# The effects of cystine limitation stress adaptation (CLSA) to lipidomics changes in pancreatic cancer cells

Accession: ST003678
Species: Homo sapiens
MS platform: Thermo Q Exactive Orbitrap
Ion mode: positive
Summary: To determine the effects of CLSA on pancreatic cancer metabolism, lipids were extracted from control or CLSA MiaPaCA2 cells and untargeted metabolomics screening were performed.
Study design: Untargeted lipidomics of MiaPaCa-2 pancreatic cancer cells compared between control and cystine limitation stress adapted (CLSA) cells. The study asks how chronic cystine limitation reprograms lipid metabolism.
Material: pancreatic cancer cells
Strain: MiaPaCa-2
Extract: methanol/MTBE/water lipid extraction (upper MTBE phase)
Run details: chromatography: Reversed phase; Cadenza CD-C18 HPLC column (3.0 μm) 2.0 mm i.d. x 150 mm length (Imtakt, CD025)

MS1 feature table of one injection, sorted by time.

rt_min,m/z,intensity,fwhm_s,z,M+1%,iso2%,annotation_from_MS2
1.77,485.359,7.9e6,12,-,-,-,
1.81,243.183,2.3e7,12,2,27,-,
1.87,226.952,7.1e7,9,-,-,-,
1.87,312.153,3.3e7,10,1,19,-,
1.87,158.964,2.4e7,9,-,-,-,
1.87,316.212,2.0e7,12,1,16,-,
1.87,202.180,1.8e7,12,1,14,-,
1.87,153.139,1.6e7,12,-,-,-,
1.87,261.131,1.2e7,12,-,-,-,
1.87,173.079,1.1e7,12,-,-,-,
1.87,305.157,9.6e6,12,-,-,-,
1.87,216.923,9.6e6,9,-,-,-,
1.87,230.186,9.6e6,12,-,-,-,C11H24N3O2+
1.87,217.105,8.2e6,12,-,-,-,
1.87,218.186,7.5e6,12,-,-,-,C10H24N3O2+
1.87,169.134,7.3e6,12,-,-,-,C9H17N2O+
1.87,219.113,7.2e6,12,1,22,-,
1.87,300.201,7.1e6,12,-,-,-,
1.87,167.093,7.0e6,12,-,-,-,
1.87,344.228,6.9e6,12,-,-,-,C14H30O8 [M+NH4]+
1.87,266.165,5.9e6,10,-,-,-,C17H20N3+
1.92,215.126,8.8e6,13,-,-,-,
1.92,415.202,8.6e6,10,-,-,-,
1.92,166.086,8.3e6,13,-,-,-,C9H11NO2 [M+H]+
1.92,316.182,7.2e6,10,-,-,-,
1.98,273.167,1.1e7,19,-,-,-,
1.98,251.185,6.3e6,16,-,-,-,
1.98,204.160,6.1e6,13,-,-,-,
2.09,404.207,2.3e7,13,1,27,-,C22H30NO6+
2.09,239.128,1.3e7,13,-,-,-,C13H19O4+
2.14,477.380,6.2e7,13,1,32,4,
2.14,393.286,6.0e7,16,1,23,3,
2.14,257.128,5.3e7,13,1,13,-,C15H17N2O2+
2.14,463.364,2.7e7,16,1,33,-,
2.14,488.301,1.4e7,16,1,27,7,
2.14,376.259,6.5e6,16,1,32,-,C21H34N3O3+
2.36,270.316,8.0e6,19,1,17,-,C18H40N+
2.36,404.219,6.1e6,12,1,25,-,
2.40,272.222,1.1e7,14,1,15,-,C15H30NO3+
2.40,316.248,9.6e6,14,1,21,-,C17H34NO4+
